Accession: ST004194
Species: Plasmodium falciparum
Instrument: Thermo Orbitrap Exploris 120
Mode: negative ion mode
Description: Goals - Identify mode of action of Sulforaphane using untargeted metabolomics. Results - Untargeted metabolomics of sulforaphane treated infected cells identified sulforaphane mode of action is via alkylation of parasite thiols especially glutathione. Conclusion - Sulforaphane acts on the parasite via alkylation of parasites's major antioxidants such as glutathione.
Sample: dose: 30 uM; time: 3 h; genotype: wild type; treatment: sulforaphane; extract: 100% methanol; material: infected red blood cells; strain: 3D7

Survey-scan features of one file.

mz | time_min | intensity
317.139 | 2.49 | 3.8e5
326.188 | 2.49 | 3.0e5
309.175 | 2.49 | 2.0e5
479.374 | 2.49 | 1.7e5
989.673 | 2.49 | 1.1e5
684.461 | 2.49 | 7.9e4
1004.692 | 2.49 | 7.1e4
717.486 | 2.50 | 3.5e5
1007.732 | 2.50 | 1.6e5
534.489 | 2.50 | 1.4e5
957.718 | 2.50 | 6.6e4
265.148 | 2.52 | 5.4e5
866.554 | 2.52 | 3.7e5
841.544 | 2.52 | 2.9e5
749.492 | 2.52 | 2.3e5
283.256 | 2.52 | 1.9e5
547.317 | 2.52 | 6.8e4
297.153 | 2.53 | 5.0e5
814.553 | 2.53 | 1.2e5
814.525 | 2.53 | 9.7e4
185.082 | 2.53 | 8.0e4
157.051 | 2.53 | 7.7e4
93.020 | 2.53 | 7.6e4
85.949 | 2.55 | 3.8e5
509.289 | 2.55 | 2.6e5
1008.736 | 2.55 | 9.3e4
1033.748 | 2.55 | 8.8e4
153.992 | 2.56 | 9.6e4
830.556 | 2.56 | 9.3e4
659.526 | 2.56 | 6.7e4
840.540 | 2.58 | 5.9e5
511.304 | 2.58 | 5.6e5
675.488 | 2.58 | 8.6e4
318.143 | 2.58 | 7.9e4
562.521 | 2.58 | 7.1e4
249.150 | 2.59 | 7.0e5
869.575 | 2.59 | 4.8e5
278.221 | 2.59 | 1.8e5
271.228 | 2.59 | 1.5e5
686.477 | 2.59 | 1.4e5
